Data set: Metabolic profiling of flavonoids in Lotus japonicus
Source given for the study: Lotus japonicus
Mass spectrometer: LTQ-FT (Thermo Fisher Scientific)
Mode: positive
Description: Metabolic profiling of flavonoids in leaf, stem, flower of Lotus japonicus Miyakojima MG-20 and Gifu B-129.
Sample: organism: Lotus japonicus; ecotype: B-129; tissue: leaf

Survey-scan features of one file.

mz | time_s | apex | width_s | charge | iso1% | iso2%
1273.585 | 2747 | 1.9e4 | 19 | - | - | -
367.238 | 2747 | 6.0e3 | 79 | 3 | 93 | -
816.986 | 2747 | 5.1e3 | 23 | - | - | -
1120.562 | 2747 | 4.8e3 | 15 | - | - | -
294.264 | 2751 | 1.8e4 | 38 | - | - | -
793.385 | 2751 | 1.1e4 | 27 | - | - | -
250.209 | 2751 | 1.0e4 | 60 | - | - | -
405.710 | 2751 | 7.3e3 | 121 | - | - | -
378.031 | 2755 | 2.9e4 | 56 | - | - | -
647.272 | 2755 | 1.8e4 | 23 | - | - | -
753.391 | 2755 | 1.6e4 | 19 | - | - | -
1120.688 | 2755 | 6.3e3 | 83 | - | - | -
1104.663 | 2755 | 5.1e3 | 30 | - | - | -
1124.805 | 2755 | 4.5e3 | 34 | - | - | -
394.244 | 2759 | 1.6e4 | 11 | - | - | -
399.199 | 2759 | 9.3e3 | 41 | - | - | -
1123.539 | 2759 | 6.9e3 | 64 | - | - | -
207.159 | 2763 | 8.4e3 | 30 | - | - | -
270.140 | 2763 | 5.7e3 | 102 | - | - | -
1124.556 | 2763 | 5.4e3 | 30 | - | - | -
405.712 | 2763 | 4.6e3 | 15 | - | - | -
224.186 | 2766 | 1.2e4 | 53 | - | - | -
367.229 | 2766 | 7.9e3 | 165 | - | - | -
810.376 | 2766 | 4.6e3 | 64 | - | - | -
897.282 | 2770 | 2.1e4 | 23 | - | - | -
272.191 | 2770 | 1.4e4 | 26 | - | - | -
1261.587 | 2770 | 1.1e4 | 23 | - | - | -
374.549 | 2770 | 5.4e3 | 68 | - | - | -
275.424 | 2770 | 3.9e3 | 30 | - | - | -
1123.815 | 2770 | 3.7e3 | 30 | - | - | -
405.208 | 2781 | 1.8e4 | 42 | - | - | -
818.413 | 2781 | 1.5e4 | 68 | - | - | -
280.924 | 2781 | 6.7e3 | 30 | - | - | -
560.366 | 2781 | 4.9e3 | 46 | - | - | -
609.258 | 2785 | 6.9e3 | 38 | - | - | -
612.820 | 2789 | 3.0e4 | 154 | - | - | -
224.186 | 2789 | 1.1e4 | 52 | - | - | -
559.864 | 2793 | 1.2e4 | 157 | - | - | -
561.858 | 2793 | 9.9e3 | 329 | - | - | -
940.438 | 2793 | 9.8e3 | 18 | - | - | -
541.282 | 2793 | 8.6e3 | 49 | - | - | -
551.855 | 2797 | 1.9e4 | 184 | - | - | -
1105.580 | 2797 | 1.9e4 | 22 | - | - | -
771.402 | 2797 | 1.8e4 | 30 | - | - | -
562.836 | 2797 | 1.5e4 | 26 | - | - | -
1124.524 | 2797 | 3.7e3 | 15 | - | - | -
786.413 | 2800 | 1.6e4 | 22 | - | - | -
367.569 | 2800 | 5.5e3 | 90 | - | - | -
377.042 | 2804 | 2.7e4 | 105 | - | - | -
791.368 | 2804 | 1.6e4 | 26 | - | - | -
888.385 | 2804 | 1.3e4 | 15 | - | - | -
1124.786 | 2804 | 4.6e3 | 78 | - | - | -
224.739 | 2804 | 4.0e3 | 48 | - | - | -
378.031 | 2808 | 2.7e4 | 48 | - | - | -
550.842 | 2808 | 1.7e4 | 364 | - | - | -
1103.663 | 2808 | 1.5e4 | 772 | - | - | -
848.392 | 2808 | 1.3e4 | 22 | - | - | -
1105.709 | 2808 | 9.4e3 | 48 | - | - | -
236.184 | 2808 | 8.1e3 | 63 | - | - | -
405.710 | 2808 | 6.9e3 | 70 | - | - | -
224.735 | 2808 | 5.4e3 | 44 | - | - | -
1124.546 | 2808 | 5.4e3 | 41 | - | - | -
612.807 | 2808 | 4.5e3 | 44 | - | - | -
870.434 | 2811 | 1.8e4 | 15 | - | - | -
1123.521 | 2811 | 6.7e3 | 86 | - | - | -
1133.349 | 2815 | 1.8e4 | 41 | 1 | 57 | -
294.264 | 2815 | 1.7e4 | 71 | - | - | -
1101.754 | 2815 | 5.3e3 | 22 | - | - | -
1128.394 | 2819 | 2.7e4 | 41 | 1 | 57 | 30
1123.572 | 2819 | 7.9e3 | 60 | - | - | -
1141.660 | 2819 | 7.6e3 | 33 | - | - | -
270.137 | 2819 | 4.7e3 | 191 | - | - | -
561.809 | 2819 | 3.5e3 | 22 | - | - | -
379.039 | 2822 | 2.7e4 | 288 | - | - | -
1478.264 | 2822 | 2.2e4 | 19 | - | - | -
1119.685 | 2822 | 1.3e4 | 376 | - | - | -
1478.061 | 2822 | 1.2e4 | 19 | - | - | -
272.191 | 2822 | 1.2e4 | 86 | - | - | -
203.093 | 2822 | 6.2e3 | 183 | - | - | -
1110.625 | 2822 | 3.7e3 | 48 | - | - | -
304.641 | 2826 | 2.9e4 | 412 | - | - | -
1147.759 | 2826 | 2.1e4 | 175 | - | - | -
816.986 | 2826 | 8.5e3 | 172 | - | - | -
814.989 | 2826 | 7.7e3 | 164 | - | - | -
203.095 | 2826 | 7.5e3 | 198 | - | - | -
609.259 | 2826 | 7.5e3 | 86 | - | - | -
367.235 | 2826 | 7.0e3 | 86 | - | - | -
810.376 | 2826 | 6.2e3 | 52 | - | - | -
382.030 | 2826 | 5.7e3 | 161 | - | - | -
375.234 | 2826 | 5.7e3 | 82 | - | - | -
822.409 | 2830 | 4.7e3 | 15 | - | - | -
270.141 | 2830 | 4.4e3 | 48 | - | - | -
570.326 | 2834 | 2.3e4 | 313 | - | - | -
224.186 | 2834 | 1.0e4 | 26 | - | - | -
561.864 | 2834 | 5.8e3 | 30 | - | - | -
1101.559 | 2834 | 4.5e3 | 33 | - | - | -
281.175 | 2834 | 4.2e3 | 26 | - | - | -
1104.663 | 2834 | 3.6e3 | 45 | - | - | -
864.387 | 2837 | 1.6e4 | 22 | - | - | -
229.141 | 2837 | 8.8e3 | 48 | - | - | -
559.857 | 2837 | 6.3e3 | 78 | - | - | -
1249.623 | 2841 | 1.2e4 | 26 | - | - | -
540.947 | 2845 | 1.7e4 | 161 | - | - | -
1123.540 | 2845 | 8.1e3 | 153 | - | - | -
367.231 | 2845 | 7.3e3 | 97 | - | - | -
866.403 | 2848 | 3.1e4 | 22 | - | - | -
405.459 | 2848 | 1.7e4 | 288 | - | - | -
559.369 | 2848 | 7.9e3 | 48 | - | - | -
810.878 | 2848 | 4.2e3 | 41 | - | - | -
224.739 | 2848 | 3.3e3 | 34 | - | - | -
224.735 | 2852 | 4.9e3 | 89 | - | - | -
207.159 | 2856 | 8.3e3 | 63 | - | - | -
294.264 | 2860 | 1.9e4 | 86 | - | - | -
224.186 | 2860 | 1.1e4 | 49 | - | - | -
203.096 | 2860 | 6.6e3 | 41 | - | - | -
1088.685 | 2860 | 6.2e3 | 30 | - | - | -
1124.529 | 2860 | 5.0e3 | 15 | - | - | -
551.846 | 2863 | 6.0e3 | 134 | - | - | -
1123.796 | 2863 | 4.9e3 | 78 | - | - | -
810.950 | 2863 | 4.0e3 | 30 | - | - | -
550.866 | 2863 | 3.6e3 | 23 | - | - | -
405.208 | 2867 | 2.3e4 | 205 | 2 | 26 | -
769.387 | 2867 | 1.3e4 | 23 | - | - | -
819.418 | 2867 | 6.7e3 | 15 | - | - | -
1102.631 | 2867 | 4.7e3 | 56 | - | - | -
1148.761 | 2871 | 8.3e3 | 100 | - | - | -
236.184 | 2871 | 7.3e3 | 52 | - | - | -
367.235 | 2871 | 7.3e3 | 194 | - | - | -
902.425 | 2875 | 1.1e4 | 19 | - | - | -
665.283 | 2875 | 7.9e3 | 41 | - | - | -
367.238 | 2875 | 7.0e3 | 154 | - | - | -
270.142 | 2875 | 6.0e3 | 71 | - | - | -
551.855 | 2878 | 1.8e4 | 127 | - | - | -
821.909 | 2878 | 1.4e4 | 115 | - | - | -
551.344 | 2878 | 8.8e3 | 202 | - | - | -
551.336 | 2878 | 6.1e3 | 67 | - | - | -
271.185 | 2886 | 1.8e4 | 15 | - | - | -
1128.393 | 2886 | 9.5e3 | 41 | - | - | -
541.281 | 2886 | 7.8e3 | 41 | - | - | -
1123.786 | 2886 | 6.5e3 | 205 | - | - | -
559.871 | 2886 | 5.8e3 | 112 | - | - | -
561.810 | 2886 | 4.1e3 | 45 | - | - | -
811.397 | 2889 | 1.2e4 | 26 | - | - | -
1133.348 | 2889 | 9.2e3 | 22 | - | - | -
1118.682 | 2893 | 2.0e4 | 369 | - | - | -
840.329 | 2893 | 1.7e4 | 15 | - | - | -
810.376 | 2893 | 6.2e3 | 49 | 2 | 67 | -
294.261 | 2893 | 4.2e3 | 41 | - | - | -
611.272 | 2893 | 4.1e3 | 30 | - | - | -
805.292 | 2897 | 1.1e4 | 19 | - | - | -
272.191 | 2897 | 1.0e4 | 41 | - | - | -
822.410 | 2897 | 7.5e3 | 60 | - | - | -
1124.556 | 2897 | 5.2e3 | 119 | - | - | -
372.913 | 2897 | 2.8e3 | 30 | - | - | -
377.042 | 2901 | 2.5e4 | 41 | - | - | -
791.368 | 2901 | 2.4e4 | 19 | 1 | 37 | -
786.413 | 2901 | 2.3e4 | 19 | 1 | 49 | -
1125.611 | 2904 | 9.2e3 | 243 | - | - | -
609.259 | 2904 | 6.7e3 | 108 | - | - | -
405.710 | 2908 | 8.2e3 | 71 | - | - | -
207.159 | 2908 | 7.4e3 | 63 | - | - | -
378.046 | 2912 | 2.9e3 | 49 | - | - | -
224.734 | 2916 | 6.4e3 | 52 | - | - | -
1123.516 | 2916 | 5.8e3 | 90 | - | - | -
376.034 | 2919 | 2.9e4 | 52 | - | - | -
570.828 | 2919 | 1.1e4 | 86 | - | - | -
563.345 | 2919 | 1.1e4 | 276 | - | - | -
541.283 | 2919 | 8.1e3 | 30 | - | - | -
391.285 | 2919 | 7.1e3 | 119 | - | - | -
281.173 | 2919 | 6.5e3 | 116 | - | - | -
551.337 | 2923 | 6.6e3 | 97 | - | - | -
270.139 | 2923 | 6.4e3 | 101 | - | - | -
224.739 | 2923 | 4.0e3 | 67 | - | - | -
812.421 | 2927 | 1.0e4 | 194 | - | - | -
1329.274 | 2927 | 9.4e3 | 15 | - | - | -
814.989 | 2927 | 7.8e3 | 86 | - | - | -
266.230 | 2930 | 1.4e4 | 22 | - | - | -
561.863 | 2930 | 6.9e3 | 48 | - | - | -
405.704 | 2930 | 3.8e3 | 19 | - | - | -
613.322 | 2934 | 1.7e4 | 112 | - | - | -
270.137 | 2934 | 4.4e3 | 108 | - | - | -
980.414 | 2938 | 9.7e3 | 30 | - | - | -
367.230 | 2938 | 7.7e3 | 127 | - | - | -
1124.791 | 2938 | 6.3e3 | 52 | - | - | -
988.426 | 2942 | 1.4e4 | 19 | - | - | -
985.369 | 2942 | 1.3e4 | 26 | - | - | -
229.142 | 2942 | 3.9e3 | 34 | - | - | -
280.916 | 2945 | 8.9e3 | 164 | - | - | -
203.095 | 2945 | 7.2e3 | 78 | - | - | -
543.148 | 2949 | 1.5e4 | 27 | - | - | -
932.320 | 2949 | 1.4e4 | 26 | - | - | -
552.355 | 2949 | 1.2e4 | 64 | - | - | -
235.179 | 2949 | 1.1e4 | 26 | - | - | -
281.423 | 2949 | 3.8e3 | 19 | - | - | -
1127.692 | 2953 | 2.3e4 | 367 | - | - | -
559.363 | 2953 | 1.5e4 | 194 | 2 | 71 | -
207.159 | 2953 | 1.2e4 | 15 | - | - | -
229.141 | 2953 | 1.1e4 | 41 | - | - | -
382.029 | 2953 | 7.3e3 | 79 | - | - | -
613.823 | 2953 | 7.1e3 | 15 | - | - | -
367.565 | 2953 | 6.5e3 | 168 | - | - | -
375.233 | 2953 | 6.2e3 | 115 | - | - | -
562.362 | 2953 | 5.7e3 | 30 | - | - | -
1124.531 | 2953 | 5.6e3 | 101 | - | - | -
379.032 | 2953 | 4.0e3 | 34 | - | - | -
275.424 | 2953 | 3.8e3 | 56 | - | - | -
550.868 | 2953 | 3.2e3 | 38 | - | - | -
810.393 | 2957 | 3.0e4 | 736 | 1 | 39 | -
224.185 | 2957 | 1.1e4 | 19 | - | - | -
250.209 | 2957 | 9.2e3 | 23 | - | - | -
380.042 | 2957 | 3.9e3 | 56 | - | - | -
973.501 | 2960 | 2.3e4 | 15 | - | - | -
521.166 | 2960 | 1.8e4 | 30 | - | - | -
438.234 | 2960 | 1.4e4 | 15 | - | - | -
1101.628 | 2960 | 8.4e3 | 30 | - | - | -
1123.553 | 2960 | 7.3e3 | 127 | - | - | -
367.571 | 2960 | 4.3e3 | 27 | - | - | -
378.029 | 2964 | 2.7e4 | 30 | - | - | -
633.293 | 2964 | 2.6e4 | 19 | 1 | 44 | -
821.407 | 2964 | 1.6e4 | 224 | - | - | -
374.892 | 2968 | 1.8e4 | 75 | - | - | -
692.386 | 2968 | 1.8e4 | 22 | - | - | -
810.376 | 2968 | 5.9e3 | 52 | 2 | 72 | -
281.421 | 2968 | 4.7e3 | 63 | - | - | -
1124.804 | 2968 | 4.5e3 | 37 | - | - | -
1125.749 | 2968 | 4.2e3 | 34 | - | - | -
1124.612 | 2972 | 2.2e4 | 383 | - | - | -
562.836 | 2972 | 1.6e4 | 168 | - | - | -
1067.504 | 2972 | 1.3e4 | 15 | - | - | -
224.735 | 2972 | 6.6e3 | 45 | - | - | -
612.807 | 2972 | 4.7e3 | 34 | - | - | -
367.573 | 2972 | 4.5e3 | 41 | - | - | -
272.191 | 2975 | 1.8e4 | 90 | - | - | -
374.900 | 2975 | 1.7e4 | 280 | - | - | -
294.264 | 2975 | 1.6e4 | 60 | - | - | -
613.824 | 2975 | 8.1e3 | 22 | - | - | -
270.309 | 2975 | 5.3e3 | 22 | - | - | -
562.369 | 2975 | 3.7e3 | 37 | - | - | -
377.042 | 2979 | 3.0e4 | 89 | - | - | -
375.234 | 2979 | 5.2e3 | 52 | - | - | -
551.845 | 2979 | 4.7e3 | 37 | - | - | -
1123.535 | 2979 | 4.5e3 | 34 | - | - | -
203.429 | 2979 | 3.3e3 | 18 | - | - | -
378.031 | 2983 | 2.7e4 | 22 | - | - | -
281.170 | 2983 | 8.8e3 | 150 | - | - | -
236.184 | 2983 | 7.5e3 | 22 | - | - | -
367.234 | 2983 | 4.8e3 | 30 | 3 | 109 | -
1146.709 | 2983 | 4.6e3 | 18 | - | - | -
649.287 | 2987 | 7.9e3 | 26 | - | - | -
1123.797 | 2987 | 6.2e3 | 56 | - | - | -
540.947 | 2990 | 2.0e4 | 49 | - | - | -
224.186 | 2990 | 9.9e3 | 33 | - | - | -
551.856 | 2994 | 1.2e4 | 15 | - | - | -
1102.766 | 2994 | 9.8e3 | 19 | - | - | -
304.647 | 2994 | 3.5e3 | 33 | - | - | -
379.034 | 2998 | 3.8e3 | 23 | - | - | -
607.253 | 3006 | 1.4e4 | 48 | - | - | -
818.412 | 3030 | 2.3e4 | 67 | - | - | -
303.633 | 3030 | 7.1e3 | 48 | - | - | -
304.643 | 3030 | 4.2e3 | 24 | - | - | -
818.914 | 3042 | 2.5e4 | 75 | - | - | -
308.000 | 3042 | 6.3e3 | 35 | - | - | -
1124.679 | 3049 | 1.7e4 | 24 | - | - | -
551.351 | 3049 | 6.0e3 | 13 | - | - | -
235.180 | 3053 | 1.9e4 | 22 | - | - | -
840.871 | 3053 | 1.2e4 | 28 | - | - | -
309.997 | 3053 | 1.2e4 | 21 | - | - | -
405.708 | 3053 | 4.0e3 | 59 | - | - | -
305.142 | 3053 | 3.6e3 | 38 | - | - | -
819.416 | 3069 | 9.5e3 | 32 | - | - | -
309.996 | 3069 | 7.4e3 | 35 | - | - | -
235.180 | 3082 | 2.4e4 | 30 | - | - | -
1140.653 | 3082 | 2.1e4 | 90 | - | - | -
859.984 | 3082 | 1.1e4 | 25 | - | - | -
311.995 | 3082 | 1.1e4 | 19 | - | - | -
380.032 | 3082 | 9.9e3 | 44 | - | - | -
408.491 | 3082 | 8.6e3 | 25 | - | - | -
376.038 | 3086 | 2.3e4 | 34 | - | - | -
559.362 | 3086 | 1.2e4 | 56 | - | - | -
1119.680 | 3086 | 1.0e4 | 129 | - | - | -
409.489 | 3086 | 6.4e3 | 26 | - | - | -
203.095 | 3089 | 3.5e3 | 19 | - | - | -
309.998 | 3093 | 2.7e4 | 37 | - | - | -
1120.727 | 3093 | 2.6e4 | 40 | - | - | -
378.035 | 3093 | 2.1e4 | 43 | - | - | -
613.320 | 3093 | 1.6e4 | 40 | - | - | -
551.342 | 3093 | 1.5e4 | 28 | - | - | -
367.237 | 3093 | 7.6e3 | 64 | - | - | -
308.000 | 3096 | 2.3e4 | 41 | - | - | -
304.639 | 3096 | 1.6e4 | 121 | 2 | 54 | -
812.419 | 3096 | 1.2e4 | 213 | - | - | -
540.612 | 3096 | 1.2e4 | 28 | - | - | -
674.130 | 3096 | 6.7e3 | 28 | - | - | -
203.093 | 3096 | 5.0e3 | 84 | - | - | -
377.041 | 3096 | 4.4e3 | 28 | - | - | -
405.208 | 3098 | 2.5e4 | 245 | 2 | 34 | -
405.459 | 3098 | 2.2e4 | 56 | - | - | -
367.233 | 3098 | 8.8e3 | 96 | - | - | -
406.496 | 3098 | 6.3e3 | 116 | - | - | -
270.139 | 3098 | 6.1e3 | 188 | - | - | -
1163.665 | 3098 | 4.7e3 | 24 | - | - | -
550.841 | 3102 | 2.7e4 | 187 | 1 | 34 | -
235.180 | 3102 | 2.4e4 | 18 | 1 | 20 | -
1103.660 | 3102 | 1.7e4 | 138 | 1 | 34 | -
408.493 | 3102 | 1.3e4 | 40 | - | - | -
818.957 | 3102 | 1.2e4 | 33 | 1 | 36 | -
1163.614 | 3102 | 1.2e4 | 116 | 1 | 83 | -
478.986 | 3102 | 9.4e3 | 18 | - | - | -
367.230 | 3102 | 8.8e3 | 69 | - | - | -
409.492 | 3102 | 8.8e3 | 40 | - | - | -
480.984 | 3102 | 8.0e3 | 48 | - | - | -
609.258 | 3102 | 6.6e3 | 92 | - | - | -
559.352 | 3102 | 6.3e3 | 37 | - | - | -
820.994 | 3102 | 5.9e3 | 25 | - | - | -
305.139 | 3102 | 4.9e3 | 191 | - | - | -
272.328 | 3102 | 3.3e3 | 40 | - | - | -
1360.756 | 3105 | 2.8e4 | 138 | 1 | 121 | -
612.819 | 3105 | 2.7e4 | 43 | - | - | -
304.641 | 3105 | 2.2e4 | 108 | 2 | 30 | -
407.494 | 3105 | 1.6e4 | 67 | - | - | -
1217.551 | 3105 | 8.5e3 | 56 | 1 | 66 | -
559.863 | 3105 | 7.0e3 | 38 | - | - | -
270.141 | 3105 | 6.4e3 | 75 | - | - | -
1121.728 | 3105 | 5.6e3 | 37 | - | - | -
562.331 | 3105 | 3.9e3 | 40 | - | - | -
821.982 | 3108 | 1.3e4 | 63 | - | - | -
817.965 | 3108 | 9.0e3 | 82 | - | - | -
562.341 | 3108 | 7.2e3 | 192 | - | - | -
270.305 | 3108 | 4.6e3 | 97 | - | - | -
406.493 | 3108 | 4.3e3 | 69 | - | - | -
811.395 | 3110 | 1.4e4 | 94 | - | - | -
1362.260 | 3114 | 2.6e4 | 116 | - | - | -
1362.763 | 3114 | 1.3e4 | 56 | - | - | -
405.454 | 3114 | 1.1e4 | 56 | - | - | -
680.632 | 3114 | 5.3e3 | 21 | - | - | -
1360.692 | 3114 | 3.4e3 | 37 | 1 | 112 | -
561.846 | 3117 | 6.6e3 | 12 | - | - | -
270.307 | 3117 | 4.2e3 | 99 | - | - | -
551.343 | 3123 | 1.7e4 | 115 | - | - | -
561.839 | 3123 | 1.0e4 | 223 | - | - | -
540.947 | 3123 | 1.0e4 | 44 | - | - | -
1105.707 | 3123 | 9.2e3 | 76 | - | - | -
1087.680 | 3123 | 9.0e3 | 60 | - | - | -
1124.635 | 3123 | 8.8e3 | 98 | - | - | -
405.710 | 3123 | 8.4e3 | 158 | - | - | -
367.568 | 3123 | 7.4e3 | 46 | - | - | -
855.492 | 3123 | 6.3e3 | 49 | - | - | -
409.487 | 3123 | 4.9e3 | 67 | - | - | -
406.499 | 3123 | 3.8e3 | 44 | - | - | -
408.999 | 3123 | 3.7e3 | 17 | - | - | -
309.995 | 3126 | 3.6e3 | 28 | - | - | -
304.641 | 3130 | 2.2e4 | 23 | - | - | -
275.424 | 3130 | 5.2e3 | 53 | - | - | -
550.866 | 3130 | 3.6e3 | 87 | - | - | -
271.665 | 3130 | 3.6e3 | 19 | - | - | -
203.095 | 3133 | 5.0e3 | 110 | - | - | -
407.496 | 3136 | 1.4e4 | 22 | - | - | -
1165.615 | 3136 | 7.2e3 | 102 | - | - | -
1218.555 | 3136 | 4.9e3 | 84 | - | - | -
551.367 | 3138 | 3.0e3 | 44 | - | - | -
408.995 | 3142 | 6.0e3 | 96 | - | - | -
816.946 | 3142 | 5.0e3 | 32 | - | - | -
270.142 | 3142 | 3.8e3 | 22 | - | - | -
561.831 | 3146 | 5.3e3 | 138 | - | - | -
420.940 | 3146 | 4.0e3 | 46 | - | - | -
842.848 | 3146 | 3.3e3 | 25 | - | - | -
551.351 | 3148 | 2.8e4 | 24 | 2 | 35 | -
810.376 | 3148 | 5.5e3 | 61 | - | - | -
270.308 | 3148 | 4.2e3 | 18 | - | - | -
308.001 | 3151 | 1.5e4 | 40 | - | - | -
1126.686 | 3151 | 8.2e3 | 34 | - | - | -
841.351 | 3151 | 7.8e3 | 50 | - | - | -
1225.629 | 3151 | 4.4e3 | 21 | - | - | -
1362.759 | 3155 | 1.3e4 | 65 | - | - | -
818.999 | 3155 | 9.1e3 | 20 | - | - | -
822.975 | 3155 | 7.4e3 | 79 | - | - | -
559.354 | 3155 | 5.7e3 | 62 | - | - | -
1101.857 | 3158 | 4.1e3 | 23 | - | - | -
235.180 | 3160 | 1.8e4 | 40 | - | - | -
855.489 | 3160 | 6.7e3 | 165 | - | - | -
551.842 | 3160 | 6.7e3 | 27 | - | - | -
275.425 | 3160 | 5.2e3 | 111 | - | - | -
1125.638 | 3160 | 4.6e3 | 78 | - | - | -
819.414 | 3166 | 9.7e3 | 57 | - | - | -
378.035 | 3169 | 1.3e4 | 28 | - | - | -
309.998 | 3169 | 1.3e4 | 26 | - | - | -
270.137 | 3169 | 5.3e3 | 148 | - | - | -
272.327 | 3169 | 3.8e3 | 73 | - | - | -
410.490 | 3169 | 3.8e3 | 55 | - | - | -
367.234 | 3172 | 7.7e3 | 113 | - | - | -
367.237 | 3176 | 8.6e3 | 52 | - | - | -
1141.656 | 3176 | 6.7e3 | 46 | - | - | -
551.858 | 3176 | 6.1e3 | 98 | - | - | -
271.666 | 3176 | 4.5e3 | 41 | - | - | -
304.641 | 3179 | 2.0e4 | 41 | 2 | 40 | -
815.968 | 3179 | 6.6e3 | 100 | - | - | -
203.095 | 3179 | 4.4e3 | 92 | - | - | -
275.426 | 3179 | 3.5e3 | 43 | - | - | -
551.368 | 3179 | 3.3e3 | 44 | - | - | -
409.494 | 3182 | 5.6e3 | 41 | - | - | -
